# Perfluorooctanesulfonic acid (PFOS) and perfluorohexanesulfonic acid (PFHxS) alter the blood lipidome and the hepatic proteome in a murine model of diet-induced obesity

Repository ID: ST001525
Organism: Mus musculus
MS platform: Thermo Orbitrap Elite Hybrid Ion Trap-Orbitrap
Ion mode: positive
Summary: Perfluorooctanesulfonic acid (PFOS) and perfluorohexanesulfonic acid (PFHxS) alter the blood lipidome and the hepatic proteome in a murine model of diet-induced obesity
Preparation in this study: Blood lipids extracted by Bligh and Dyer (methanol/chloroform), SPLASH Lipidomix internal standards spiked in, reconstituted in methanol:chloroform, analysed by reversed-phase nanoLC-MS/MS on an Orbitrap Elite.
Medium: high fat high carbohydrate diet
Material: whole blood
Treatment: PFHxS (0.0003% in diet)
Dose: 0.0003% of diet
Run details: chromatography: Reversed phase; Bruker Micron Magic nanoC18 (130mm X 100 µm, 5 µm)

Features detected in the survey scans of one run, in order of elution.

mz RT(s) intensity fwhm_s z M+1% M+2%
741.386 2115 1.2e3 39 - - -
433.089 2115 1.2e3 91 - - -
581.240 2115 9.8e2 50 - - -
627.243 2115 9.3e2 36 - - -
551.107 2119 6.1e3 16 1 27 -
573.088 2119 4.4e3 12 - - -
550.312 2119 2.0e3 27 - - -
393.210 2119 1.6e3 142 - - -
433.064 2119 1.5e3 141 - - -
471.078 2119 1.0e3 46 - - -
630.190 2121 3.5e3 110 1 39 -
963.249 2121 2.1e3 74 1 87 74
360.066 2121 1.5e3 20 - - -
909.237 2121 1.4e3 86 - - -
1003.241 2121 1.2e3 46 - - -
383.098 2121 1.1e3 15 - - -
704.209 2121 9.8e2 47 - - -
578.125 2121 8.5e2 36 - - -
403.175 2123 2.7e3 12 - - -
397.275 2123 2.0e3 150 - - -
417.282 2123 1.2e3 47 - - -
1001.286 2123 1.0e3 54 - - -
422.238 2127 1.8e3 19 - - -
621.415 2127 1.5e3 16 - - -
702.437 2127 1.1e3 35 - - -
507.065 2127 1.0e3 61 - - -
384.098 2130 8.8e3 15 - - -
427.118 2130 2.0e3 17 - - -
641.258 2130 1.8e3 39 - - -
367.246 2130 1.6e3 23 - - -
582.316 2130 1.4e3 52 - - -
478.293 2130 1.1e3 15 - - -
369.012 2130 1.0e3 25 - - -
848.562 2130 8.8e2 28 - - -
636.398 2130 8.5e2 29 - - -
401.342 2130 8.1e2 29 - - -
359.102 2134 9.1e3 14 1 22 -
381.084 2134 3.1e3 11 - - -
435.271 2134 2.3e3 42 - - -
549.055 2134 1.1e3 57 - - -
584.332 2134 1.1e3 37 - - -
467.033 2134 1.1e3 20 - - -
383.158 2134 1.1e3 11 - - -
874.573 2134 1.0e3 35 - - -
403.018 2134 9.3e2 27 - - -
603.156 2134 9.3e2 26 - - -
409.329 2134 9.2e2 19 - - -
369.125 2134 9.2e2 33 - - -
416.214 2134 8.9e2 12 - - -
547.355 2135 4.0e3 147 - - -
363.250 2135 1.1e3 29 - - -
493.313 2135 9.8e2 20 - - -
441.163 2138 6.0e3 22 1 25 -
791.474 2138 1.3e3 158 - - -
596.135 2138 1.2e3 75 - - -
1004.242 2138 1.2e3 54 - - -
494.191 2141 4.1e3 20 1 33 -
532.114 2141 3.9e3 12 1 47 -
383.295 2141 2.4e3 80 - - -
703.422 2141 1.5e3 158 - - -
443.112 2141 1.1e3 15 - - -
397.096 2141 1.0e3 13 - - -
407.204 2141 8.9e2 16 - - -
661.168 2141 8.1e2 16 - - -
417.039 2142 3.3e3 42 - - -
543.326 2142 1.7e3 80 - - -
624.039 2142 1.1e3 35 - - -
548.357 2142 9.8e2 19 - - -
395.117 2142 9.8e2 18 - - -
699.929 2142 9.0e2 23 - - -
1075.304 2142 8.5e2 25 - - -
448.186 2144 2.5e3 26 - - -
373.104 2144 2.1e3 13 - - -
359.219 2144 1.6e3 155 - - -
500.276 2144 1.5e3 54 - - -
479.297 2144 1.1e3 36 - - -
455.349 2144 8.5e2 30 - - -
389.305 2147 1.5e3 45 - - -
459.078 2147 1.4e3 58 - - -
475.037 2147 1.4e3 168 - - -
493.049 2147 1.1e3 33 - - -
703.295 2147 1.0e3 11 - - -
413.007 2147 9.8e2 26 - - -
655.314 2147 8.7e2 18 - - -
471.078 2147 8.3e2 13 - - -
405.165 2150 5.2e3 11 - - -
429.217 2150 3.8e3 19 - - -
518.322 2150 2.5e3 159 - - -
566.322 2150 2.0e3 62 - - -
427.089 2150 9.9e2 22 - - -
647.358 2153 3.8e3 10 - - -
691.385 2153 3.6e3 13 - - -
603.332 2153 2.9e3 13 - - -
642.403 2153 1.7e3 13 - - -
713.429 2153 1.6e3 10 - - -
669.402 2153 1.5e3 13 - - -
401.214 2153 1.0e3 12 - - -
785.411 2153 9.9e2 16 - - -
730.456 2156 2.5e3 13 - - -
735.411 2156 2.3e3 18 - - -
686.430 2156 2.1e3 13 - - -
779.437 2156 1.8e3 15 - - -
653.333 2156 1.8e3 204 - - -
697.359 2156 1.8e3 109 - - -
423.227 2156 1.6e3 10 - - -
609.307 2156 1.5e3 104 - - -
401.170 2156 1.4e3 18 - - -
631.351 2156 1.3e3 65 - - -
741.385 2156 1.3e3 45 - - -
351.157 2156 1.2e3 13 - - -
719.403 2156 1.1e3 13 - - -
587.325 2156 7.8e2 32 - - -
478.196 2157 5.4e3 15 - - -
477.379 2157 1.5e3 12 - - -
375.825 2157 1.3e3 12 - - -
675.377 2157 1.3e3 67 - - -
375.873 2157 9.3e2 12 - - -
414.215 2160 1.3e4 12 1 18 -
768.536 2160 1.2e4 10 1 47 -
358.248 2160 8.8e3 12 - - -
751.509 2160 8.2e3 10 1 50 -
421.317 2160 5.1e3 15 - - -
382.208 2160 2.5e3 12 - - -
528.197 2160 1.8e3 21 - - -
431.261 2160 1.3e3 15 - - -
376.755 2162 1.0e3 12 - - -
464.207 2165 1.6e3 13 - - -
350.988 2168 1.2e4 14 - - -
383.080 2168 1.1e4 11 - - -
542.323 2168 5.3e3 46 - - -
430.888 2168 2.8e3 35 - - -
432.885 2168 2.1e3 49 - - -
389.230 2168 1.5e3 240 - - -
363.289 2168 1.2e3 27 - - -
381.101 2173 1.2e4 82 - - -
614.180 2173 1.1e4 17 1 35 -
468.102 2173 3.1e3 88 - - -
638.126 2173 2.1e3 91 - - -
370.295 2173 2.0e3 30 - - -
1072.305 2173 1.8e3 52 1 95 -
659.395 2173 1.4e3 231 - - -
433.256 2173 1.1e3 59 - - -
536.966 2173 1.1e3 19 - - -
546.352 2177 1.6e4 71 - - -
537.148 2177 3.8e3 34 - - -
575.104 2177 3.3e3 62 1 43 -
480.157 2177 2.6e3 21 - - -
612.180 2177 1.9e3 55 - - -
1037.268 2177 1.9e3 72 1 95 75
500.312 2177 1.5e3 160 - - -
394.301 2177 1.4e3 22 - - -
509.166 2177 1.2e3 150 - - -
396.062 2177 1.2e3 27 - - -
615.370 2177 8.8e2 23 - - -
465.127 2180 3.3e3 27 - - -
427.059 2180 2.6e3 106 - - -
400.057 2180 2.5e3 81 - - -
504.344 2180 2.1e3 90 - - -
383.157 2180 1.9e3 20 - - -
399.272 2180 1.6e3 74 - - -
830.549 2180 1.6e3 172 - - -
355.281 2180 1.3e3 37 - - -
373.220 2180 1.3e3 24 - - -
481.262 2180 1.1e3 40 - - -
639.087 2180 1.1e3 19 - - -
1077.260 2180 1.1e3 37 - - -
423.142 2182 6.0e3 16 - - -
623.154 2182 3.8e3 12 - - -
832.238 2182 3.3e3 64 1 72 62
487.279 2182 2.8e3 156 - - -
383.149 2182 2.6e3 24 - - -
538.349 2182 2.4e3 69 - - -
550.385 2182 1.7e3 131 - - -
479.332 2182 1.7e3 177 - - -
1149.323 2182 1.6e3 59 - - -
459.024 2182 1.4e3 85 - - -
375.251 2182 1.3e3 44 - - -
906.257 2182 1.3e3 47 1 87 -
383.204 2182 1.2e3 95 - - -
658.411 2182 1.2e3 31 - - -
366.287 2182 1.2e3 19 - - -
528.307 2182 1.0e3 15 - - -
539.146 2182 9.1e2 17 - - -
653.123 2182 8.6e2 12 - - -
747.448 2185 1.8e3 82 - - -
680.425 2185 1.3e3 24 - - -
355.333 2185 1.2e3 18 - - -
523.114 2185 1.2e3 79 - - -
399.075 2185 1.1e3 81 - - -
467.159 2185 1.1e3 22 - - -
491.248 2188 6.1e3 10 - - -
508.274 2188 4.7e3 10 - - -
508.366 2188 3.3e3 166 - - -
472.060 2188 2.8e3 174 - - -
389.251 2188 2.4e3 47 - - -
353.343 2188 2.3e3 60 - - -
614.159 2188 2.3e3 58 - - -
534.317 2188 2.0e3 58 - - -
520.338 2188 1.9e3 96 - - -
382.101 2188 1.6e3 85 - - -
